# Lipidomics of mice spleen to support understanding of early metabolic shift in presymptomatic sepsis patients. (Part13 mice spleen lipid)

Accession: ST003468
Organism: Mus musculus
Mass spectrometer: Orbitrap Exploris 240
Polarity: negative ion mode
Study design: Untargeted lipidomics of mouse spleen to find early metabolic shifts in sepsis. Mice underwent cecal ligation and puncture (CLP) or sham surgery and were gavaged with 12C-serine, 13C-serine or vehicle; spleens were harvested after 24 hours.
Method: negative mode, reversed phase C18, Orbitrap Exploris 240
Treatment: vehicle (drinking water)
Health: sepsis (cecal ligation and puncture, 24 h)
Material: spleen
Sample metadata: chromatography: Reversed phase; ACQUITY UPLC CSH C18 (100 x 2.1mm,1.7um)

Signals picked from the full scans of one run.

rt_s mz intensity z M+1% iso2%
288 917.169 2.6e5 1 57 63
288 806.497 1.2e5 - - -
289 922.028 6.3e5 1 55 -
289 943.067 3.8e5 - - -
289 880.060 3.3e5 - - -
289 961.072 1.5e5 - - -
289 929.070 1.4e5 - - -
289 925.023 1.1e5 - - -
290 857.518 1.7e5 - - -
290 928.068 1.2e5 - - -
290 936.093 1.0e5 - - -
291 706.023 1.1e5 1 44 -
292 695.130 1.7e5 1 65 39
293 407.295 1.5e5 1 25 -
295 779.115 4.6e5 1 74 93
295 806.135 2.8e5 1 74 48
295 938.089 2.4e5 1 72 98
295 935.067 2.3e5 1 62 32
295 934.066 2.0e5 - - -
295 871.008 1.8e5 1 63 43
295 783.112 1.7e5 1 49 -
295 974.021 1.6e5 1 66 89
295 912.016 1.5e5 1 73 -
295 869.010 1.5e5 1 76 -
296 905.978 7.6e5 1 63 60
296 857.131 5.7e5 1 73 51
296 903.980 5.3e5 1 77 -
296 877.114 4.2e5 1 73 55
296 930.063 2.1e5 - - -
296 699.094 2.0e5 1 38 41
296 965.990 1.8e5 1 69 47
296 799.140 1.5e5 1 55 40
296 963.989 1.4e5 1 60 -
296 937.014 1.3e5 1 90 107
296 932.061 1.1e5 - - -
296 948.117 1.0e5 1 91 65
296 226.966 1.0e5 - - -
297 845.533 6.3e5 1 59 25
298 818.066 1.1e5 1 69 78
301 566.442 1.3e5 1 39 -
303 922.559 1.1e5 1 71 28
307 588.467 2.4e5 1 31 -
307 953.121 1.7e5 1 86 64
307 803.105 1.4e5 1 64 50
309 563.130 4.4e5 1 41 31
309 788.073 1.4e5 1 53 69
309 769.146 1.3e5 1 57 48
309 863.505 1.2e5 1 45 -
309 708.021 8.5e5 1 39 26
309 667.135 7.2e5 1 54 41
309 728.108 5.4e5 1 53 69
309 718.047 4.8e5 1 30 12
309 695.995 3.2e5 1 51 50
309 754.008 2.6e5 1 57 93
309 745.112 1.8e5 1 60 49
309 709.181 1.8e5 1 61 32
309 662.084 1.5e5 1 49 56
309 758.003 1.3e5 1 42 -
309 623.168 1.2e5 1 44 39
309 677.045 1.0e5 1 60 -
309 745.502 1.0e5 1 58 -
309 579.161 1.0e5 - - -
310 764.037 4.2e5 1 60 63
310 693.998 2.5e5 1 60 -
310 738.136 2.5e5 1 71 48
310 712.059 1.9e5 1 55 -
310 774.065 1.5e5 1 60 45
310 461.116 1.5e5 1 35 -
310 720.079 1.3e5 1 53 66
311 789.144 6.5e5 1 71 57
311 881.519 3.2e5 1 57 24
311 769.502 3.0e5 1 51 -
311 671.099 2.7e5 1 57 47
311 916.007 1.8e5 1 68 36
311 859.130 1.5e5 1 46 -
311 702.030 1.4e5 1 55 -
311 679.045 1.2e5 1 53 49
311 711.143 1.0e5 1 45 -
311 905.113 1.6e5 - - -
311 914.009 1.5e5 1 63 -
311 727.033 1.4e5 - - -
311 544.173 1.1e5 - - -
311 546.170 1.1e5 1 39 31
315 840.008 3.0e5 1 56 46
315 838.011 2.4e5 1 83 -
315 755.114 1.8e5 - - -
315 824.545 1.0e5 - - -
316 829.115 2.2e5 1 49 -
316 756.116 1.5e5 - - -
316 757.113 1.3e5 - - -
316 829.980 1.2e5 1 50 53
316 848.040 1.0e5 1 53 94
317 891.009 2.5e5 1 49 60
317 209.834 1.6e5 - - -
317 866.008 1.3e5 - - -
317 218.817 1.0e5 - - -
317 876.037 2.4e5 1 83 -
317 928.014 2.3e5 1 68 -
317 903.117 1.8e5 - - -
317 894.008 1.4e5 1 63 -
317 729.178 1.3e5 - - -
317 828.154 1.1e5 - - -
317 799.141 1.1e5 - - -
318 802.122 6.1e5 1 68 51
318 831.112 3.7e5 - - -
318 203.074 2.7e5 - - -
318 930.013 2.5e5 1 60 -
318 901.038 2.0e5 1 55 50
318 632.493 1.9e5 1 43 -
318 201.071 1.5e5 - - -
318 248.960 1.1e5 - - -
319 789.144 8.0e5 1 71 56
319 833.034 4.0e5 1 80 105
319 815.142 3.5e5 1 65 69
319 654.089 2.3e5 - - -
319 895.082 2.1e5 1 44 -
319 904.115 1.8e5 - - -
319 902.114 1.6e5 - - -
319 343.995 1.4e5 - - -
319 818.065 1.1e5 - - -
319 242.898 1.0e5 - - -
319 203.087 6.5e5 - - -
319 207.837 4.6e5 - - -
319 839.505 2.5e5 1 54 -
319 653.087 2.3e5 - - -
319 938.044 1.8e5 - - -
319 917.023 1.2e5 - - -
319 308.908 1.1e5 - - -
320 745.550 4.8e5 1 70 -
320 907.536 1.3e5 1 86 -
320 828.479 1.2e5 - - -
321 829.479 1.1e5 - - -
321 297.869 1.1e5 - - -
321 299.866 1.0e5 - - -
323 848.545 1.9e5 1 51 -
323 898.560 8.0e5 1 61 21
324 842.127 3.9e5 1 70 44
324 225.897 3.6e5 - - -
324 239.949 3.4e5 - - -
324 217.866 3.1e5 - - -
324 229.921 2.5e5 - - -
324 352.853 2.2e5 - - -
324 229.874 1.8e5 - - -
324 219.892 1.4e5 - - -
324 241.946 1.1e5 - - -
324 934.082 1.0e5 1 61 -
324 512.167 1.0e5 - - -
324 1038.078 1.0e5 1 90 107
325 1028.049 2.8e5 1 82 100
325 929.132 2.7e5 1 82 87
325 846.154 1.1e5 - - -
325 814.040 7.8e5 1 60 67
325 1007.148 4.0e5 1 85 91
325 804.106 2.6e5 1 81 33
325 1020.018 1.7e5 1 73 66
325 845.077 1.6e5 1 69 90
325 1019.021 1.5e5 - - -
325 872.052 1.3e5 1 81 107
326 812.042 6.1e5 1 63 -
326 956.151 2.9e5 1 73 66
326 803.105 2.7e5 - - -
326 785.180 2.1e5 1 57 58
326 820.073 1.5e5 1 53 -
326 1018.020 1.4e5 - - -
331 225.897 5.3e5 - - -
331 239.949 5.1e5 - - -
331 215.868 4.4e5 - - -
331 352.853 3.7e5 - - -
331 902.113 2.2e5 1 77 -
331 231.917 2.1e5 - - -
331 205.988 2.1e5 - - -
331 231.932 1.9e5 - - -
331 241.946 1.6e5 - - -
331 227.894 1.5e5 - - -
331 212.911 1.4e5 - - -
331 225.798 1.1e5 - - -
331 305.936 1.0e5 - - -
331 420.841 1.0e5 1 37 -
332 993.492 1.0e5 1 44 -
332 779.115 7.9e5 1 71 81
332 806.135 6.7e5 1 71 63
332 832.513 3.6e5 1 61 -
332 798.529 2.8e5 1 51 19
332 925.505 2.5e5 1 61 -
332 987.476 1.6e5 1 55 -
332 928.014 1.5e5 1 73 92
332 901.038 1.2e5 - - -
332 1055.463 1.1e5 1 62 -
332 802.121 1.1e5 - - -
332 955.121 1.0e5 - - -
333 789.144 2.5e5 1 58 56
333 892.082 1.7e5 - - -
333 203.087 1.7e5 - - -
333 894.085 1.7e5 - - -
333 815.138 1.3e5 1 54 63
333 902.037 1.2e5 1 70 43
333 797.533 1.2e5 - - -
334 833.035 1.6e5 1 69 84
334 876.038 1.4e5 1 87 -
334 831.112 1.4e5 - - -
336 352.853 3.5e5 - - -
336 313.968 1.4e5 - - -
336 904.114 1.2e5 - - -
336 361.889 1.1e5 - - -
336 239.903 1.0e5 - - -
336 732.482 1.0e5 - - -
338 205.840 4.6e5 - - -
338 303.939 1.5e5 - - -
338 352.853 1.4e5 - - -
338 241.946 1.1e5 - - -
339 1020.018 1.9e5 1 66 61
339 1018.020 1.4e5 1 96 -
340 1009.131 5.4e5 1 78 70
340 1028.049 4.8e5 1 78 97
340 929.132 1.9e5 1 81 -
341 1007.148 5.2e5 1 84 -
341 956.152 3.1e5 1 79 65
341 951.521 2.6e5 1 56 18
341 1038.078 2.3e5 1 86 75
341 932.131 1.2e5 - - -
342 219.845 7.4e5 - - -
342 257.819 2.4e5 - - -
342 255.822 2.3e5 - - -
342 876.566 1.8e5 - - -
342 1013.491 1.3e5 1 52 -
342 221.842 5.0e5 - - -
342 261.892 2.1e5 - - -
342 1081.477 1.1e5 - - -
343 833.518 3.9e5 1 45 15
343 346.018 1.3e5 - - -
344 875.563 5.6e5 - - -
344 493.242 3.0e5 - - -
344 492.109 1.6e5 1 31 93
344 942.547 1.1e5 1 58 -
344 824.544 7.7e5 1 51 17
344 743.139 5.7e5 1 70 -
344 256.955 5.1e5 - - -
344 857.131 4.3e5 1 72 -
344 848.040 3.0e5 1 77 87
344 789.144 2.5e5 1 80 67
344 821.533 2.1e5 1 50 16
344 502.138 1.9e5 1 31 73
344 859.114 1.8e5 - - -
344 760.492 1.8e5 1 57 19
344 779.115 1.6e5 1 56 73
344 804.479 1.3e5 1 50 -
344 879.034 1.3e5 - - -
344 866.450 1.1e5 1 46 -
345 829.115 6.7e5 1 62 48
345 774.529 4.9e5 1 48 13
345 810.508 3.6e5 1 56 15
345 797.533 1.7e5 - - -
345 860.113 1.7e5 - - -
345 880.030 1.6e5 1 61 33
345 870.001 1.3e5 1 50 -
345 252.997 1.0e5 - - -
346 838.011 3.4e5 1 58 108
346 863.163 3.0e5 1 86 68
346 817.158 1.8e5 1 75 64
346 979.130 1.3e5 1 74 86
346 944.019 1.4e5 1 64 59
346 746.119 1.1e5 - - -
347 954.050 1.7e5 1 54 40
347 952.051 1.5e5 1 90 -
349 263.889 1.6e5 - - -
350 1007.148 6.6e5 1 90 -
350 956.151 4.1e5 1 79 69
350 1018.020 3.3e5 1 87 -
350 929.132 3.1e5 1 82 -
350 1038.077 3.1e5 1 98 71
350 849.111 1.0e5 - - -
350 952.138 1.0e5 - - -
351 803.105 7.0e5 1 71 62
351 1020.018 4.7e5 1 72 55
351 931.130 3.6e5 1 64 49
351 935.125 1.0e5 1 67 47
352 733.549 3.0e5 1 43 11
352 778.044 7.3e5 1 63 98
352 768.016 1.9e5 1 51 -
353 808.513 5.8e5 1 52 -
353 788.073 4.4e5 1 64 74
353 770.013 2.1e5 1 60 56
353 741.153 1.0e5 1 59 -
353 859.534 6.5e5 1 52 16
355 939.161 1.8e5 1 83 79
356 909.549 2.1e5 1 49 -
356 769.501 1.0e5 - - -
357 758.497 7.4e5 1 52 -
357 892.085 1.5e5 1 81 -
357 1271.746 1.1e5 1 59 -
358 888.061 5.4e5 1 62 61
358 341.049 2.8e5 - - -
358 831.112 2.2e5 1 72 83
358 802.121 1.9e5 - - -
358 868.533 1.4e5 1 45 -
358 873.564 1.3e5 - - -
358 928.015 1.2e5 1 86 83
358 815.141 1.1e5 - - -
358 834.528 1.1e5 2 74 -
359 806.135 8.3e5 1 78 59
359 876.040 1.7e5 1 54 -
359 891.009 1.7e5 1 80 103
359 866.008 1.5e5 1 59 -
359 905.978 1.2e5 1 66 62
359 905.113 1.1e5 1 79 63
359 916.012 1.0e5 1 89 36
359 816.142 1.1e5 - - -
359 915.015 1.1e5 - - -
360 901.037 1.0e5 - - -
361 894.083 1.5e5 - - -
362 954.123 1.6e5 1 79 39
362 953.122 1.4e5 - - -
362 204.974 1.3e5 - - -
363 221.025 4.1e5 - - -
363 221.889 1.2e5 - - -
364 210.950 6.0e5 - - -
364 874.100 2.9e5 1 73 46
364 299.002 2.7e5 - - -
364 880.121 1.3e5 - - -
364 1048.506 1.2e5 - - -
365 864.070 8.4e5 1 76 92
365 858.038 4.6e5 1 40 23
365 918.547 4.2e5 - - -
365 828.562 3.5e5 1 55 -
365 817.152 2.6e5 1 66 58
365 844.013 2.0e5 1 54 109
365 878.126 1.5e5 - - -
365 980.516 2.4e5 - - -
365 840.530 1.5e5 - - -
365 773.202 1.0e5 - - -
366 719.149 7.9e5 1 63 77
366 854.495 1.3e5 1 46 -
367 593.122 7.0e5 - - -
367 963.068 4.0e5 - - -
367 919.551 2.4e5 - - -
367 1003.087 1.8e5 - - -
367 902.521 1.0e5 - - -
367 1019.084 3.6e5 1 82 -
367 993.187 1.9e5 - - -
367 683.172 1.9e5 - - -
367 685.172 1.5e5 - - -
367 981.133 1.4e5 - - -
367 320.886 1.3e5 - - -
368 1016.085 5.1e5 1 83 -
368 784.512 4.0e5 1 62 -
368 991.190 3.0e5 - - -
368 955.077 2.6e5 - - -
368 964.110 2.2e5 1 79 -
368 990.105 1.8e5 - - -
368 922.179 1.7e5 - - -
369 997.160 4.4e5 1 69 74
369 950.116 1.6e5 - - -
369 203.087 8.5e5 - - -
369 945.203 6.7e5 1 82 -
369 902.215 4.6e5 - - -
369 1026.115 3.5e5 1 80 74
369 736.492 3.2e5 1 39 -
369 931.134 3.1e5 1 91 -
369 921.105 3.0e5 - - -
369 803.104 2.5e5 - - -
369 961.136 1.8e5 - - -
369 989.108 1.6e5 - - -
369 975.095 1.5e5 - - -
369 227.494 1.5e5 - - -
369 869.128 1.3e5 - - -
370 939.160 4.8e5 1 73 80
370 203.074 3.7e5 - - -
370 982.078 3.4e5 - - -
370 922.104 3.3e5 1 81 59
370 919.183 3.1e5 1 60 109
370 989.209 2.8e5 1 98 -
370 1015.165 2.3e5 1 84 -
370 991.103 2.2e5 - - -
370 953.119 1.9e5 - - -
370 911.194 1.9e5 1 90 -
370 923.177 1.8e5 - - -
370 1005.093 1.6e5 - - -
370 964.192 1.5e5 - - -
370 1021.080 1.5e5 - - -
370 913.191 2.5e5 1 67 -
370 201.071 2.5e5 - - -
370 962.138 2.2e5 - - -
370 608.245 2.0e5 - - -
370 859.533 1.6e5 - - -
370 1002.087 1.5e5 - - -
370 446.905 1.0e5 - - -
371 1018.086 5.6e5 - - -
371 972.098 4.5e5 1 49 -
371 372.901 2.7e5 - - -
371 960.135 2.5e5 - - -
371 745.502 2.4e5 - - -
371 804.106 2.3e5 1 65 -
371 1034.090 1.4e5 1 100 105
371 655.158 1.1e5 - - -
372 876.576 2.7e5 - - -
372 992.190 2.5e5 - - -
372 294.885 1.3e5 - - -
372 1004.088 1.3e5 - - -
372 994.047 7.7e5 1 73 71
372 1000.159 1.3e5 - - -
